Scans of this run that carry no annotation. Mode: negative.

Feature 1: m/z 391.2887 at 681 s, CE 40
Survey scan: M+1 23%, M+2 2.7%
59.0125 100

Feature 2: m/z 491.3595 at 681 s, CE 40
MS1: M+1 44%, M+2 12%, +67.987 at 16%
301.7755 100
80.0022 61
79.9167 60
383.0065 59

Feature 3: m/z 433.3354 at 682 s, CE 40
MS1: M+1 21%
59.0125 100
301.7857 16
97.0728 11
174.8003 11
170.0182 11
183.2157 10
158.8309 10

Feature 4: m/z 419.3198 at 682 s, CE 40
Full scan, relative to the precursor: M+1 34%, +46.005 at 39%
59.0127 100
301.7823 34
365.0604 29
246.1849 27

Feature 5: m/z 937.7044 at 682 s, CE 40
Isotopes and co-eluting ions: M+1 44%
534.2041 100
250.4263 96
301.7925 92
110.8532 88
190.2987 87
125.5095 77
221.4352 68

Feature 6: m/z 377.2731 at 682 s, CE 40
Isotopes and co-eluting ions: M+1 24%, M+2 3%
301.7912 100
57.0533 39
86.0187 37
290.9343 36
71.0889 35
202.2580 34
50.0748 33
160.8723 31

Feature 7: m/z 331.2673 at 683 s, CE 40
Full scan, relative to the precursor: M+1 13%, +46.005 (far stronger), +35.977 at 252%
331.2672 100
313.2545 18
295.2469 10
301.8049 8
139.0040 7
250.9729 7
277.0808 7
73.0678 6

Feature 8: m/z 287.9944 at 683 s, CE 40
59.0125 100
203.9729 7
217.1211 5
225.0183 5

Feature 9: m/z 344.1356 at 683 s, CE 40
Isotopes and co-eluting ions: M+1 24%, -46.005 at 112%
301.7824 100
163.4674 79
244.7234 77
115.3302 77
164.7368 69
84.7621 63

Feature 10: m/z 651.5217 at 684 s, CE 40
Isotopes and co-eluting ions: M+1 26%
59.0125 100
301.7975 39
517.9175 26
614.8752 24
101.1284 20
190.2338 19

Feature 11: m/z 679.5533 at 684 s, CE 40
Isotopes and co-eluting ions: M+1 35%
59.0127 100
173.9468 41
184.9267 41
280.0575 35
70.0135 34
112.8449 33
175.8185 33
164.0386 33

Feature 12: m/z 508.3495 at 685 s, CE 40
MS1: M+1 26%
61.9872 100
301.7995 31
62.0536 19
398.2027 18
106.9566 17
59.0125 15
73.8891 15

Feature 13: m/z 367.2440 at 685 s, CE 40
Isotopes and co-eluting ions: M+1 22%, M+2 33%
301.7828 100
61.9873 92
253.8391 74
340.7458 67

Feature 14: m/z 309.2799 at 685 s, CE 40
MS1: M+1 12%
309.2800 100
96.9588 93
301.8014 21
79.9564 12

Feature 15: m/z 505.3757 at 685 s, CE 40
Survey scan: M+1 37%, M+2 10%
59.0125 100
445.3510 9
301.7957 7
211.8193 4
465.1859 3
56.8974 3

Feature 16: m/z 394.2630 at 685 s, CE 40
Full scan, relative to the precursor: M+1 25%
61.9871 100
59.0127 26
301.7751 21
312.1719 16
309.1726 14
326.1928 14
69.9101 13
79.9213 12
202.7618 11

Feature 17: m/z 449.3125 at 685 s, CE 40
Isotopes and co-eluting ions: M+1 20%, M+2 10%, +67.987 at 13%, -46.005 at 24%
301.7817 100
130.1821 88
121.2999 79
84.4360 77
74.8099 73
105.4958 68

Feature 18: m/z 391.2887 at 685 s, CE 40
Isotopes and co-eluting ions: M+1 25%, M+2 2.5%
59.0125 100

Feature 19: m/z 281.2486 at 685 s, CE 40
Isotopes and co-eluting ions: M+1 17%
281.2486 100
70.3146 1

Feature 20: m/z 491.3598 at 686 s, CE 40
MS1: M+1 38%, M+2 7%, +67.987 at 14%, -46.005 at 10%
301.8016 100
230.3476 83
474.6964 81
202.3160 81
401.7207 75
56.4860 71

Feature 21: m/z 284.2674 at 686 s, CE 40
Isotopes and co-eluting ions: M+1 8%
284.2675 100
115.6104 5
76.0138 5
85.4851 4
98.5427 4
77.9161 4
51.0986 4

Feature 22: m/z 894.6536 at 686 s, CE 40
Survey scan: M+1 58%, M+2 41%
301.7856 100
177.8940 71
479.2244 64
192.7949 61

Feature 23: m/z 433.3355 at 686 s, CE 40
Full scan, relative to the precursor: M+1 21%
59.0126 100
301.7982 26
268.6014 14
68.3768 13
90.7927 13
333.1720 13
58.7021 13

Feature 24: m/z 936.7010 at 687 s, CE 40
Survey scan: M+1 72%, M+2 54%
301.7765 100
88.5335 80
146.3459 77
301.8079 77
78.1770 74
66.4856 73
152.2966 73
81.2555 72
87.5060 71
156.2333 71
143.9542 69
90.5480 68

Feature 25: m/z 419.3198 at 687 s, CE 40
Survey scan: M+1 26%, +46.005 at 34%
59.0124 100
61.9872 26
301.7974 22
86.1041 21
304.3397 21
128.9917 20
269.9713 20
73.0061 20
80.8974 18

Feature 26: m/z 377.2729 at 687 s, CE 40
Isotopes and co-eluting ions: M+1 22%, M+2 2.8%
301.7807 100
61.9869 73
136.0846 69
235.8270 66
71.8760 60

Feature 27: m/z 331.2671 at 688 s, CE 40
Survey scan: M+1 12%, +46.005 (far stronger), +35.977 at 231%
331.2669 100
313.2576 19
295.2454 17
301.8052 8
274.1817 7
96.0853 6
65.0532 6

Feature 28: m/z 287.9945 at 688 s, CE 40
59.0125 100
227.9736 10
158.9388 6
203.9729 5

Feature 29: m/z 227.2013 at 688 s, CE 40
227.2013 100
115.9192 9
184.0433 8

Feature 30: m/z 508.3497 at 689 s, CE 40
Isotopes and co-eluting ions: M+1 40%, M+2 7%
61.9870 100
301.7845 30
342.3653 22
279.7205 19
105.9296 18
392.0226 17
102.0660 17

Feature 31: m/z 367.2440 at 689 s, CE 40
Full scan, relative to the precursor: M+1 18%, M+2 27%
301.7812 100
301.8176 61
54.5895 53

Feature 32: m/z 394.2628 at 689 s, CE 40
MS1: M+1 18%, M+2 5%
61.9871 100
59.0126 33
312.1699 16
301.7830 15
187.8662 11
133.9834 11
111.8750 10

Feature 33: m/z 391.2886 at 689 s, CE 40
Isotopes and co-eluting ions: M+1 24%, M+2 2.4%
59.0126 100
301.7879 2
331.2681 2

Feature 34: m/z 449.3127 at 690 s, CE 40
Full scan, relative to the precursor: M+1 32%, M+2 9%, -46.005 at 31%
107.4532 100
131.5063 98
365.3456 95
272.6466 95
215.9310 93
135.4598 91
132.2622 88
75.4987 85
129.2986 84
78.2221 82
62.2305 80
66.0559 77

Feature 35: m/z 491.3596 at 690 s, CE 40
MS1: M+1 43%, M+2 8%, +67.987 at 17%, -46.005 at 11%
301.7953 100
155.8265 80
61.9871 70
168.7997 68

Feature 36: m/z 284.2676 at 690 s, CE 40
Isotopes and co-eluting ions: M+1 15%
284.2677 100
256.6447 6
185.5368 6
183.5224 5
83.7217 5
97.0675 5
175.7017 5
136.3120 5
52.5208 5
61.0842 5
50.6836 5
65.5585 5
66.8077 4

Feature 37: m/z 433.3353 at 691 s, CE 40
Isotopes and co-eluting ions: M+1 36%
59.0125 100
301.7848 23
227.1347 11
115.8183 10

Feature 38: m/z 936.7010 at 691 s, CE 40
301.7770 100
869.2885 79
161.0828 77
653.3091 75
358.6625 74
86.0237 73
301.8148 69
215.9619 65

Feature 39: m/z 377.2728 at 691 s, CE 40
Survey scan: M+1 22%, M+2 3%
301.7868 100
61.9873 41
368.9331 39
75.0138 35

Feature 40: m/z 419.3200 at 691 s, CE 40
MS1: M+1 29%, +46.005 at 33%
59.0127 100
301.7980 65
143.5383 33
74.2339 28
130.1299 27

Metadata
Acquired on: Thermo Q Exactive HF hybrid Orbitrap
Run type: blank
Title: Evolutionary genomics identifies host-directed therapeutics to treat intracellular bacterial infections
